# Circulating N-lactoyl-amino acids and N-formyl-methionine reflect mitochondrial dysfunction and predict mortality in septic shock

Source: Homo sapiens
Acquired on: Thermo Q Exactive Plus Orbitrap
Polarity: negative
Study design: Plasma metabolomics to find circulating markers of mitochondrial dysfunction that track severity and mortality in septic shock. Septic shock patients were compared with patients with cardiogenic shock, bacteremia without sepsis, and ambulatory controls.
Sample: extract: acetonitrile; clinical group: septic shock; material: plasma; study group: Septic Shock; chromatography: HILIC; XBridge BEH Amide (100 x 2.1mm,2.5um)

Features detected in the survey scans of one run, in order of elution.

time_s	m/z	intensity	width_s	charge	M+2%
366	420.098	5.9e5	3	-	-
366	414.087	3.3e5	8	-	-
367	496.090	2.6e5	5	-	-
367	469.002	2.5e5	10	-	-
367	770.976	2.4e5	9	-	-
369	141.075	1.2e6	20	-	-
369	182.013	9.8e5	33	-	-
369	140.993	9.1e5	10	-	-
369	142.996	9.1e5	38	-	-
369	791.982	9.0e5	8	-	-
369	264.016	8.9e5	29	-	-
369	709.979	8.9e5	14	2	-
369	762.961	8.7e5	16	-	-
369	696.989	8.0e5	16	-	-
369	680.958	7.6e5	16	-	-
369	586.975	6.2e5	17	-	-
369	879.548	4.5e5	5	-	-
369	478.172	4.1e5	8	-	-
369	606.971	3.9e5	11	-	-
369	140.971	3.6e5	11	-	-
369	79.451	3.6e5	8	-	-
369	833.485	3.5e5	10	-	-
369	920.046	3.3e5	17	-	-
369	133.014	3.0e5	13	-	-
369	553.013	2.9e5	31	-	-
369	82.114	1.5e5	7	-	-
370	373.011	1.5e6	31	-	-
370	305.005	1.3e6	30	-	-
370	575.997	1.0e6	16	-	-
370	780.000	9.4e5	9	-	-
370	387.001	8.9e5	31	-	-
370	961.047	8.6e5	8	-	-
370	455.014	8.4e5	31	-	-
370	614.986	7.8e5	28	-	-
370	627.976	7.8e5	11	2	-
370	70.340	7.3e5	14	-	-
370	698.500	6.5e5	7	-	-
370	721.959	4.9e5	10	-	-
370	727.019	4.2e5	10	-	-
370	144.025	3.9e5	34	-	-
370	860.995	3.8e5	28	-	-
370	838.043	2.9e5	10	-	-
370	647.972	2.9e5	16	-	-
370	575.495	2.7e5	30	-	-
370	673.029	2.7e5	9	-	-
370	729.974	2.0e5	14	-	-
370	412.992	1.7e5	9	-	-
371	798.046	8.4e5	9	1	-
371	305.047	5.8e5	31	-	-
371	594.990	4.7e5	13	-	-
371	331.000	2.2e5	10	-	-
371	691.194	1.7e5	9	-	-
372	591.025	1.7e6	30	1	-
372	926.968	9.8e5	10	1	-
372	862.004	5.5e5	7	-	-
372	739.502	5.1e5	7	-	-
372	533.992	4.9e5	9	-	-
372	155.033	4.0e5	33	-	-
372	850.024	3.7e5	8	-	-
372	885.964	3.6e5	14	-	-
372	265.017	3.2e5	14	-	-
372	669.480	3.2e5	9	-	-
372	897.508	3.1e5	31	-	-
372	545.973	3.1e5	9	-	-
372	619.020	2.8e5	30	-	-
372	587.476	2.4e5	18	-	-
372	73.002	2.4e5	7	-	-
372	387.278	2.4e5	11	-	-
372	108.007	2.1e5	21	-	-
372	124.999	1.7e5	9	-	-
372	117.259	1.7e5	13	-	-
372	804.464	1.6e5	9	-	-
373	615.995	1.7e6	9	2	-
373	879.045	1.7e6	9	-	-
373	697.998	1.6e6	8	-	-
373	668.977	1.1e6	10	-	-
373	452.014	1.0e6	9	-	-
373	985.009	9.1e5	9	1	-
373	750.980	9.0e5	13	2	-
373	844.963	8.0e5	20	1	-
373	635.992	5.4e5	9	-	-
373	809.022	5.0e5	7	-	-
373	534.017	4.9e5	8	-	-
373	832.984	4.2e5	10	-	-
373	76.257	4.2e5	31	-	-
373	688.974	4.2e5	8	-	-
373	803.963	4.1e5	10	-	-
373	891.024	3.9e5	7	-	-
373	780.503	3.5e5	13	-	-
373	553.989	3.4e5	9	-	-
373	884.957	2.9e5	14	-	-
373	576.999	2.6e5	16	-	-
373	792.483	2.6e5	14	-	-
373	862.506	2.6e5	10	-	-
374	147.068	1.2e6	7	-	-
374	532.983	7.9e5	17	-	-
374	778.993	6.5e5	10	-	-
374	106.986	5.9e5	11	-	-
374	81.991	3.7e5	37	-	-
374	113.993	3.5e5	6	-	-
374	183.014	2.6e5	24	-	-
375	413.170	1.5e6	5	-	-
375	233.087	1.4e6	5	-	-
375	353.149	8.8e5	5	-	-
375	450.980	7.3e5	16	-	-
375	343.125	7.3e5	6	-	-
375	368.976	5.9e5	7	-	-
375	221.067	4.5e5	17	-	-
375	598.955	4.0e5	8	-	-
377	262.105	1.1e6	5	-	-
377	225.062	1.1e6	3	-	-
377	217.030	7.7e5	6	-	-
377	100.986	7.6e5	7	-	-
377	104.036	7.6e5	5	-	-
377	204.971	7.4e5	6	-	-
377	286.974	4.7e5	6	-	-
377	352.946	2.3e5	3	-	-
377	351.057	2.2e5	6	-	-
377	118.051	2.1e5	5	-	-
377	160.061	2.1e5	7	-	-
377	434.949	1.8e5	3	-	-
377	172.073	1.4e5	5	-	-
377	127.051	1.3e5	13	-	-
377	113.036	1.2e5	17	-	-
378	87.009	1.5e6	9	-	-
378	101.025	1.2e6	9	-	-
378	359.120	9.2e5	3	-	-
378	131.046	7.6e5	6	-	-
378	261.059	6.9e5	6	-	-
378	113.025	6.8e5	7	-	-
378	125.024	4.4e5	6	-	-
378	131.035	3.1e5	12	-	-
378	72.993	2.8e5	5	-	-
378	343.062	2.6e5	3	-	-
378	270.943	2.3e5	5	-	-
378	321.081	1.2e5	5	-	-
378	111.020	9.7e4	7	-	-
378	197.055	8.5e4	9	-	-
379	119.035	7.4e5	9	-	-
379	115.004	5.1e5	5	-	-
379	348.141	4.8e5	6	-	-
379	117.019	4.7e5	8	-	-
379	347.003	4.5e5	8	-	-
379	496.179	4.1e5	7	-	-
379	97.030	3.6e5	6	-	-
379	191.056	3.2e5	17	-	-
379	149.045	2.2e5	18	-	-
379	325.125	2.0e5	7	-	-
379	253.057	1.8e5	5	-	-
379	128.035	1.6e5	17	-	-
379	334.126	1.6e5	7	-	-
379	286.105	1.5e5	9	-	-
379	321.130	1.3e5	6	-	-
379	180.067	1.3e5	27	-	-
379	74.025	1.1e5	6	-	-
379	93.046	1.1e5	7	-	-
379	272.054	1.1e5	5	-	-
379	384.115	1.1e5	7	-	-
379	169.062	9.9e4	14	-	-
379	170.991	7.6e4	6	-	-
379	267.072	7.4e4	6	-	-
379	110.072	6.3e4	12	-	-
380	627.113	1.3e6	5	1	-
380	146.046	1.1e6	6	-	-
380	515.098	9.7e5	5	-	-
380	671.077	7.0e5	3	-	-
380	73.030	6.5e5	49	-	-
380	132.030	6.2e5	9	-	-
380	693.059	6.0e5	3	1	-
380	163.025	5.8e5	25	-	-
380	377.086	5.0e5	5	-	-
380	581.044	4.8e5	6	1	-
380	143.035	4.7e5	7	-	-
380	177.040	4.6e5	6	-	-
380	268.086	3.4e5	6	-	-
380	395.056	3.4e5	5	-	-
380	131.083	3.3e5	8	-	-
380	145.014	3.3e5	18	-	-
380	673.077	3.1e5	3	-	-
380	451.111	3.1e5	5	-	-
380	431.023	3.0e5	5	-	-
380	404.105	2.9e5	7	-	-
380	351.009	2.8e5	5	-	-
380	379.083	2.1e5	5	-	-
380	174.041	2.1e5	5	-	-
380	187.025	1.9e5	7	-	-
380	78.265	1.8e5	5	-	-
380	141.038	1.8e5	7	-	-
380	370.078	1.7e5	5	-	-
380	112.040	1.6e5	6	-	-
380	293.176	1.6e5	11	-	-
380	220.065	1.5e5	8	-	-
380	205.035	1.3e5	6	-	-
380	253.032	1.3e5	5	-	-
380	621.037	1.2e5	6	-	-
380	116.072	1.2e5	126	-	-
380	219.051	1.2e5	5	-	-
380	110.009	1.1e5	3	-	-
380	158.939	1.1e5	6	-	-
380	102.056	1.0e5	8	-	-
